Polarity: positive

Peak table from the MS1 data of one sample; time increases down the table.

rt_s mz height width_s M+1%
776 112.524 4.4e1 4 -
776 115.967 2.4e1 4 -
776 144.990 1.8e1 4 -
776 101.042 1.1e1 4 -
777 139.991 4.8e1 5 -
777 187.985 8.4e0 5 -
777 130.967 2.0e1 6 -
777 119.011 1.3e1 4 -
779 183.974 2.2e1 2 -
779 102.096 8.1e0 6 -
779 151.987 1.7e1 4 -
780 128.955 1.8e1 3 -
780 143.962 6.3e1 17 -
781 137.970 1.7e1 4 -
781 306.883 1.1e1 8 -
781 108.023 1.3e1 8 -
782 152.974 9.5e0 5 -
782 109.522 5.1e0 4 -
782 109.019 6.1e0 3 -
783 126.965 1.2e1 7 -
783 139.988 5.5e1 3 -
783 153.972 2.9e1 5 -
783 100.013 1.8e1 6 -
784 385.294 2.3e1 5 -
784 183.965 1.8e1 6 -
786 124.956 1.4e1 3 -
786 117.957 9.1e0 5 -
786 436.356 6.1e0 5 -
787 113.016 4.3e1 3 -
787 112.522 3.8e1 5 -
789 101.072 4.1e1 14 -
789 119.057 6.1e0 6 -
790 158.966 6.9e1 6 -
790 313.910 1.9e1 6 -
790 153.984 1.4e1 4 -
790 149.989 1.5e1 3 -
790 157.002 1.5e1 5 -
792 165.985 4.6e1 6 -
792 128.956 1.3e1 5 -
792 102.029 1.3e1 5 -
792 126.971 1.3e1 5 -
793 241.883 2.9e1 5 -
794 172.961 1.3e1 4 -
794 125.967 2.5e1 9 -
794 113.968 2.4e1 4 -
795 112.519 4.4e1 9 -
795 114.016 1.4e1 12 -
796 109.026 5.1e0 4 -
796 110.020 7.4e1 52 -
797 354.914 1.0e1 6 -
797 142.990 2.5e1 6 -
798 113.019 5.1e1 17 -
798 578.589 7.7e0 3 -
799 141.963 7.0e1 4 -
799 187.998 1.2e1 4 -
799 130.016 4.1e0 4 -
800 154.974 7.5e1 13 -
800 102.035 1.3e1 8 -
800 158.965 7.7e1 14 -
802 112.519 4.2e1 11 -
802 145.956 2.7e1 6 -
803 130.975 1.7e1 4 -
804 108.962 1.2e1 5 -
804 284.918 3.6e1 4 -
804 224.982 2.4e1 3 -
805 111.522 7.8e1 28 -
805 113.964 1.9e1 4 -
805 156.989 1.3e1 6 -
806 137.968 2.2e1 4 -
806 114.019 1.1e1 8 -
806 562.544 7.1e0 4 -
806 183.992 1.2e1 3 -
806 101.505 8.4e0 6 -
808 188.969 9.1e0 4 -
808 149.976 1.2e1 3 -
809 110.975 8.7e0 5 -
811 567.559 5.1e0 6 -
811 436.395 1.0e1 5 -
812 291.882 8.7e0 4 -
812 165.987 3.1e1 3 -
813 130.977 1.4e1 5 -
813 110.521 7.7e0 3 -
813 284.916 3.7e1 2 -
813 101.069 3.3e1 7 -
813 183.969 2.1e1 3 -
814 141.960 7.3e1 5 -
814 618.598 1.3e1 3 -
814 462.387 8.1e0 3 -
815 146.990 9.3e0 8 -
815 167.004 6.0e0 8 -
815 113.962 2.1e1 7 -
815 126.979 1.3e1 4 -
816 143.966 8.3e1 3 -
816 140.999 5.6e1 10 -
816 137.964 1.6e1 4 -
817 158.965 4.6e1 4 -
817 560.549 6.1e0 4 -
817 114.022 1.0e1 4 -
817 201.978 5.1e0 4 -
817 112.149 4.0e0 3 -
818 156.988 1.0e1 4 -
819 139.992 6.7e1 9 -
819 224.982 2.6e1 4 -
819 154.971 6.8e1 9 -
819 226.001 1.0e1 4 -
820 143.962 7.5e1 16 -
820 592.595 1.4e1 6 -
820 510.480 1.2e1 4 -
821 165.987 2.7e1 4 -
821 506.441 6.1e0 5 -
822 355.259 7.1e0 5 -
823 200.996 8.0e0 5 -
823 124.963 5.1e0 4 -
823 286.913 2.2e1 4 -
823 526.554 7.1e0 3 -
824 183.962 2.9e1 7 -
824 476.413 1.1e1 5 -
824 186.979 9.2e1 6 -
825 241.883 3.2e1 5 -
825 115.962 1.2e1 7 -
826 140.951 1.6e1 5 -
826 101.008 8.1e0 4 -
827 113.018 4.9e1 9 -
827 178.984 9.2e0 6 -
827 114.019 1.6e1 6 -
827 453.413 7.1e0 3 -
828 100.510 7.2e1 31 -
828 101.503 9.1e0 5 -
828 128.962 8.1e0 5 -
828 102.502 6.8e0 3 -
828 604.635 6.1e0 5 -
828 496.410 5.1e0 4 -
828 646.642 1.3e1 5 -
830 139.024 1.1e1 5 -
830 448.437 7.9e0 6 -
830 635.662 6.1e0 5 -
830 101.074 4.2e1 7 -
831 140.952 2.0e1 4 -
831 109.022 1.0e1 5 -
832 139.988 8.1e1 4 -
832 113.019 5.3e1 9 -
832 110.522 1.2e1 8 -
832 101.000 8.1e0 5 -
832 101.518 8.8e0 3 -
833 553.546 8.1e0 4 -
833 165.987 2.8e1 4 -
833 139.013 1.0e1 3 -
833 130.969 6.1e0 3 -
834 112.518 4.6e1 19 -
834 158.965 4.5e1 5 -
834 619.417 1.5e1 5 -
834 139.992 5.9e1 7 -
834 243.885 3.7e1 11 -
834 488.417 1.9e1 4 -
834 636.668 8.1e0 6 -
835 187.992 1.2e1 4 -
835 568.546 8.9e0 3 -
836 101.514 1.1e1 7 -
837 125.979 1.7e1 4 -
837 548.504 1.2e1 4 -
837 143.962 6.9e1 4 -
837 313.903 2.0e1 5 -
838 258.893 1.4e1 2 -
838 341.243 8.1e0 7 -
838 139.019 1.5e1 4 -
839 145.955 3.2e1 5 -
840 139.988 6.9e1 5 -
841 440.435 2.0e1 7 -
842 464.423 1.5e1 5 -
844 538.526 1.9e1 8 -
844 606.622 1.8e1 6 -
845 110.021 6.1e1 7 -
845 663.450 1.5e1 5 -
845 462.413 8.1e0 4 -
845 124.955 6.2e0 2 -
846 145.960 3.3e1 6 -
846 101.019 1.1e1 2 -
846 638.644 8.1e0 5 -
847 113.020 5.0e1 10 -
847 566.559 2.6e1 5 -
847 112.518 4.2e1 9 -
847 594.576 2.1e1 4 -
847 468.466 1.5e1 5 -
847 558.476 1.0e1 4 -
848 187.982 9.4e0 4 -
849 438.371 1.3e1 4 -
849 549.402 1.2e1 3 -
849 113.015 4.7e1 4 -
849 604.601 2.0e1 7 -
850 139.991 6.5e1 8 -
850 399.315 3.2e1 6 -
850 568.533 1.7e1 6 -
851 110.021 6.3e1 8 -
851 101.508 1.5e1 6 -
852 154.968 5.1e1 7 -
852 140.955 1.4e1 4 -
852 302.880 9.4e0 7 -
852 519.434 8.0e0 5 -
852 537.518 1.0e1 4 -
853 100.510 7.8e1 39 -
